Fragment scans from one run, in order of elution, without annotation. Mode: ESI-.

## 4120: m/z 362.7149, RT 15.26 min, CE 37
mass = { 126.9051, 176.9263, 318.1301, 362.7159 };
RelativeIntensity = { 82.6, 5.0, 5.4, 100.0 };

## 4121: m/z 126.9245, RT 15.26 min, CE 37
mass = { 126.9051, 127.0493 };
RelativeIntensity = { 100.0, 1.0 };

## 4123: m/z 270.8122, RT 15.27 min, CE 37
mass = { 126.9052, 270.8125 };
RelativeIntensity = { 100.0, 1.5 };

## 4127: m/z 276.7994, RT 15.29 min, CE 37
mass = { 126.9051, 276.7994 };
RelativeIntensity = { 100.0, 69.8 };

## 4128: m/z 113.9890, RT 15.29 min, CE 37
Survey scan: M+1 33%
mass = { 72.5248, 100.9643 };
RelativeIntensity = { 100.0, 86.0 };

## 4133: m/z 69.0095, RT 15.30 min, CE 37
mass = { 51.1656, 52.1849, 69.0094 };
RelativeIntensity = { 9.8, 10.3, 100.0 };

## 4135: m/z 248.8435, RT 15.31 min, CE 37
mass = { 98.9490, 112.9857, 126.9050, 248.8438 };
RelativeIntensity = { 100.0, 5.6, 10.1, 15.0 };

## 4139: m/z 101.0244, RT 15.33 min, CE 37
mass = { 84.9513 };
RelativeIntensity = { 100.0 };

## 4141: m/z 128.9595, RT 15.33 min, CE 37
mass = { 52.0761, 74.0372, 83.2726, 94.8704, 116.4141 };
RelativeIntensity = { 89.5, 72.0, 76.1, 73.8, 100.0 };

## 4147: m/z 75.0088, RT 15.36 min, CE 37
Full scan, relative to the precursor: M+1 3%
mass = { 72.9930, 75.0087 };
RelativeIntensity = { 6.2, 100.0 };

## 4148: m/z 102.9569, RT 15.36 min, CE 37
mass = { 53.9046, 59.0137 };
RelativeIntensity = { 3.4, 100.0 };

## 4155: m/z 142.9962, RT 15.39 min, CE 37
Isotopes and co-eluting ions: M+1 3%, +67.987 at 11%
mass = { 75.0088, 83.7340, 130.1042 };
RelativeIntensity = { 100.0, 7.9, 8.1 };

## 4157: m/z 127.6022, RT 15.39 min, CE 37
mass = { 51.0761, 79.8774 };
RelativeIntensity = { 100.0, 89.6 };

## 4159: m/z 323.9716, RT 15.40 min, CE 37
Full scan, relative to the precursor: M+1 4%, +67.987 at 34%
mass = { 72.5615, 81.4194, 94.6397, 102.0561, 126.9053, 153.7584, 218.3633, 251.9502 };
RelativeIntensity = { 2.3, 1.8, 2.0, 3.0, 100.0, 1.9, 2.0, 8.6 };

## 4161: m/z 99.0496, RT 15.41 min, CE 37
mass = { 82.9542 };
RelativeIntensity = { 100.0 };

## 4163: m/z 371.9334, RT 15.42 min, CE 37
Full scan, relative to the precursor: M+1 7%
mass = { 71.9741, 126.9052 };
RelativeIntensity = { 1.3, 100.0 };

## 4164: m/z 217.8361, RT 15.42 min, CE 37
mass = { 126.9051, 193.0300, 217.8360 };
RelativeIntensity = { 42.4, 2.7, 100.0 };

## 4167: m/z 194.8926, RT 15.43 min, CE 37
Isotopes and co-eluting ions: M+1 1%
mass = { 126.9051, 194.8926 };
RelativeIntensity = { 100.0, 3.7 };

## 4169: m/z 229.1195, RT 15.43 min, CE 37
mass = { 120.4046, 124.3485, 131.6478, 170.3120, 229.1200 };
RelativeIntensity = { 86.7, 63.6, 73.8, 78.6, 100.0 };

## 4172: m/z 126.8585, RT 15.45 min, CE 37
mass = { 126.9051 };
RelativeIntensity = { 100.0 };

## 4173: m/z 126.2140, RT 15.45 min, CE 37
mass = { 57.6017, 126.2147 };
RelativeIntensity = { 18.1, 100.0 };

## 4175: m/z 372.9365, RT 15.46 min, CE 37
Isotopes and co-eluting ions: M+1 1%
mass = { 51.5963, 56.3886, 58.1740, 71.6761, 71.6797, 73.1459, 109.6926, 117.9221, 126.9049, 131.7688, 209.1389 };
RelativeIntensity = { 1.1, 1.3, 1.4, 5.0, 1.4, 1.5, 1.2, 1.5, 100.0, 1.3, 1.3 };

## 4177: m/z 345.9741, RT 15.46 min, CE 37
mass = { 57.5349, 63.2812, 69.4138, 100.9462, 130.2793, 177.1180, 266.3852, 275.6781 };
RelativeIntensity = { 48.9, 45.5, 40.8, 100.0, 45.0, 44.5, 44.1, 49.1 };

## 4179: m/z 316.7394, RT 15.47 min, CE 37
mass = { 71.9020, 71.9054, 112.9856, 126.9051, 278.3357, 299.2374, 316.7397 };
RelativeIntensity = { 2.1, 3.0, 16.3, 27.1, 1.8, 1.8, 100.0 };

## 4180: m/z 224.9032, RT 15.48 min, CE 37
mass = { 50.7982, 70.8137, 72.6187, 72.6220, 72.7297, 106.6682, 126.9052, 224.9027 };
RelativeIntensity = { 1.5, 1.4, 1.9, 2.1, 1.4, 1.4, 100.0, 1.9 };

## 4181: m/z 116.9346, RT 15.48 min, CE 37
mass = { 73.0295, 83.9950, 116.9347 };
RelativeIntensity = { 29.5, 4.5, 100.0 };

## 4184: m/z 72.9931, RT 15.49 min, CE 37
mass = { 58.6639, 63.1730, 72.9930 };
RelativeIntensity = { 37.6, 36.5, 100.0 };

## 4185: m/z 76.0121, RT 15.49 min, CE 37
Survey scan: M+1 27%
mass = { 76.0121 };
RelativeIntensity = { 100.0 };

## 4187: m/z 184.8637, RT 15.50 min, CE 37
mass = { 123.9490, 126.9052, 150.8688, 184.8640 };
RelativeIntensity = { 2.9, 100.0, 2.7, 32.2 };

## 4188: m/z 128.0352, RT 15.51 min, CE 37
mass = { 56.3160, 72.1610, 128.0354 };
RelativeIntensity = { 27.5, 40.1, 100.0 };

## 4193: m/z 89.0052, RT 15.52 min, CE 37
mass = { 56.0877, 58.2443, 75.3634, 78.3269 };
RelativeIntensity = { 100.0, 87.7, 95.9, 92.7 };

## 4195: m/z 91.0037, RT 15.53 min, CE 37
mass = { 64.8394, 71.1444, 71.7592 };
RelativeIntensity = { 14.8, 100.0, 15.5 };

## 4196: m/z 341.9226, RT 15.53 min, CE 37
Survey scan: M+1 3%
mass = { 58.6492, 67.7188, 72.4228, 86.7878, 89.5205, 95.6858, 98.4647, 110.7679, 126.9052, 147.4373, 159.2166 };
RelativeIntensity = { 1.4, 1.4, 2.1, 1.3, 1.5, 1.6, 1.3, 1.5, 100.0, 1.6, 1.4 };

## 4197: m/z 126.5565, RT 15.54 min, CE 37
mass = { 126.9052, 127.0492 };
RelativeIntensity = { 100.0, 0.8 };

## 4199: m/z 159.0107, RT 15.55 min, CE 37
mass = { 58.3078, 59.3771, 72.4147, 72.4183, 82.1387, 101.9629, 159.0106 };
RelativeIntensity = { 45.2, 47.2, 52.9, 55.2, 55.1, 46.7, 100.0 };

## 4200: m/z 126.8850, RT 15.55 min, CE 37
mass = { 71.0801 };
RelativeIntensity = { 100.0 };

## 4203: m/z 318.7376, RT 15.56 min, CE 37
mass = { 55.9779, 60.0274, 95.9878, 100.0677, 126.9050, 169.1850, 238.1523, 318.7379 };
RelativeIntensity = { 2.8, 3.1, 3.3, 3.3, 28.9, 3.3, 3.2, 100.0 };

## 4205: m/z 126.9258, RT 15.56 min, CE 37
mass = { 126.9051 };
RelativeIntensity = { 100.0 };

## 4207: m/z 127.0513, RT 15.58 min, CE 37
mass = { 126.9050 };
RelativeIntensity = { 100.0 };

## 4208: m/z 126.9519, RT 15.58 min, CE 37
mass = { 126.9051 };
RelativeIntensity = { 100.0 };

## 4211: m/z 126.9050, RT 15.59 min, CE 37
mass = { 126.9049 };
RelativeIntensity = { 100.0 };

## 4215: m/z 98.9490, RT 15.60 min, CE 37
mass = { 82.9541, 98.9489 };
RelativeIntensity = { 4.5, 100.0 };

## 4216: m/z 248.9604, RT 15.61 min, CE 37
mass = { 98.9491, 112.9857, 126.9051 };
RelativeIntensity = { 100.0, 6.7, 10.4 };

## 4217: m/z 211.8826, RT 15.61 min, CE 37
mass = { 66.4483, 88.8298, 103.8447, 105.8797, 126.9051, 162.6476, 211.8830 };
RelativeIntensity = { 2.7, 2.8, 3.0, 2.9, 100.0, 2.8, 6.9 };

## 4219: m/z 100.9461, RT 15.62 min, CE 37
mass = { 84.9512, 100.9462 };
RelativeIntensity = { 3.8, 100.0 };

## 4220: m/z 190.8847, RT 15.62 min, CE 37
mass = { 60.3445, 62.0063, 71.2608, 97.3824, 174.8900, 190.8851 };
RelativeIntensity = { 4.2, 3.6, 19.4, 4.3, 25.5, 100.0 };

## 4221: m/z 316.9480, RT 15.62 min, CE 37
mass = { 85.0171, 112.9860, 126.9051 };
RelativeIntensity = { 6.2, 78.7, 100.0 };

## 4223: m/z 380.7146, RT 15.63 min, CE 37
mass = { 126.9051, 380.7149 };
RelativeIntensity = { 100.0, 13.3 };

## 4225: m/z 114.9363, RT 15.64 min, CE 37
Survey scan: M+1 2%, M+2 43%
mass = { 50.4287, 59.6994, 66.5641, 101.8096, 108.7212, 112.0012, 114.9363 };
RelativeIntensity = { 2.4, 2.5, 2.4, 2.6, 2.5, 2.5, 100.0 };

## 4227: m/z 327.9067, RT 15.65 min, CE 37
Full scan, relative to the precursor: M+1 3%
mass = { 126.9051 };
RelativeIntensity = { 100.0 };

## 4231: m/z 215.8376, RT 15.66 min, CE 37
mass = { 54.1937, 71.1348, 71.1391, 86.6170, 126.9051, 139.5746, 215.8381 };
RelativeIntensity = { 1.0, 4.8, 2.6, 1.0, 43.6, 1.1, 100.0 };

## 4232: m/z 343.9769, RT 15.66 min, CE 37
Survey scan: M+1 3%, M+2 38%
mass = { 58.5305, 61.7918, 68.4708, 72.4198, 98.9491, 121.4279, 186.0432, 194.2470, 212.6334 };
RelativeIntensity = { 6.7, 7.1, 6.7, 9.7, 100.0, 7.6, 7.1, 7.5, 9.3 };

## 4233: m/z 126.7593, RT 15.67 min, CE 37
mass = { 126.9050 };
RelativeIntensity = { 100.0 };

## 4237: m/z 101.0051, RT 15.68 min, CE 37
mass = { 84.9513, 101.0051 };
RelativeIntensity = { 100.0, 15.3 };

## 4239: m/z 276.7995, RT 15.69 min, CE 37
mass = { 126.9051, 276.7996 };
RelativeIntensity = { 100.0, 92.7 };

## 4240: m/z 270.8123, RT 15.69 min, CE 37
mass = { 126.9052, 270.8127 };
RelativeIntensity = { 100.0, 2.0 };

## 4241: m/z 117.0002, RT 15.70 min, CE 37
mass = { 53.4576, 56.2726, 73.0294, 74.8276 };
RelativeIntensity = { 15.7, 17.9, 100.0, 17.1 };

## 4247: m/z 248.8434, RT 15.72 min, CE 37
mass = { 98.9491, 112.9859, 126.9052, 248.8436 };
RelativeIntensity = { 100.0, 4.5, 10.3, 15.4 };

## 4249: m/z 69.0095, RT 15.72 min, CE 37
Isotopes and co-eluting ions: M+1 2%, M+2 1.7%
mass = { 51.3725, 55.5710, 69.0095 };
RelativeIntensity = { 19.4, 19.0, 100.0 };

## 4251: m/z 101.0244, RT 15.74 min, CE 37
mass = { 84.9512 };
RelativeIntensity = { 100.0 };

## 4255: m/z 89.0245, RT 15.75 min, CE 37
mass = { 80.4404, 89.0247 };
RelativeIntensity = { 20.8, 100.0 };

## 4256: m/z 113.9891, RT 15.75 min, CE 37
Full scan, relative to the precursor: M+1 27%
mass = { 51.2482, 68.1565, 69.5917, 71.5002, 72.4342, 85.1919 };
RelativeIntensity = { 44.6, 46.9, 44.8, 41.4, 100.0, 45.8 };

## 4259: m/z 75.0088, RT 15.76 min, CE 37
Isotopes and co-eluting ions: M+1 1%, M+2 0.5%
mass = { 72.9932, 75.0088 };
RelativeIntensity = { 7.3, 100.0 };

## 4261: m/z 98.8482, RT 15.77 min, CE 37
mass = { 82.9542 };
RelativeIntensity = { 100.0 };

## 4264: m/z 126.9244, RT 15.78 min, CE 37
mass = { 126.9051 };
RelativeIntensity = { 100.0 };

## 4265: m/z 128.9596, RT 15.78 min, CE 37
mass = { 113.5184 };
RelativeIntensity = { 100.0 };

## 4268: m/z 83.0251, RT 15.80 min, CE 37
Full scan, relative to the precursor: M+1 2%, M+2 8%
mass = { 51.3145, 72.1454, 72.1487, 83.0251 };
RelativeIntensity = { 5.3, 6.7, 6.5, 100.0 };

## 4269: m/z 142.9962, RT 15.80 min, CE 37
mass = { 50.3111, 61.6529, 75.0088, 92.1573, 103.7874, 119.0052, 132.4620, 134.5780, 137.8574 };
RelativeIntensity = { 6.4, 8.1, 100.0, 7.3, 7.9, 7.4, 7.4, 7.6, 7.2 };

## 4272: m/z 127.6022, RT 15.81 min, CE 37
mass = { 54.3727, 69.3935, 71.2256 };
RelativeIntensity = { 15.2, 16.9, 100.0 };

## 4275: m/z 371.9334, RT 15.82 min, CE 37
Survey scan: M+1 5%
mass = { 126.9052 };
RelativeIntensity = { 100.0 };

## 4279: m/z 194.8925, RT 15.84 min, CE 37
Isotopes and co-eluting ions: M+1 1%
mass = { 126.9051, 194.8924 };
RelativeIntensity = { 100.0, 3.1 };

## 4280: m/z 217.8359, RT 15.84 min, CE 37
mass = { 58.0001, 60.0714, 84.0460, 126.9050, 217.8362 };
RelativeIntensity = { 3.4, 3.9, 3.6, 52.5, 100.0 };

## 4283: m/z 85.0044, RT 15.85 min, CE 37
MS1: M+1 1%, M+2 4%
mass = { 72.6124, 85.0044 };
RelativeIntensity = { 5.5, 100.0 };

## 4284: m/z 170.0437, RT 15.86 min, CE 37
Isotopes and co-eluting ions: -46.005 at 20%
mass = { 66.4454, 72.6371, 102.0561, 111.7214, 112.2264, 115.0494, 127.1259 };
RelativeIntensity = { 3.0, 5.5, 100.0, 2.8, 3.0, 2.9, 2.7 };

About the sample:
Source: Mus musculus
Instrument: Thermo Q Exactive Plus Orbitrap
Study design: Primary hepatocytes from GLS2 knockout and wild-type mice were compared after a glutamine-free period and 60 min of glutamine resupply. The aim was to find metabolite features altered by GLS2 loss and to test a retention time prediction model for identifying them.
Sample: genotype: wild type; time: 60 min after glutamine; material: primary hepatocytes; treatment: 5 mM glutamine resupply after glutamine-free medium; chromatography: Other; HILICpak VT50 2D column (150 mm x 2.0 mm, 5 µm particle size, Shodex, Japan)
Study: GLS2KO vs WT mouse hepatocytes
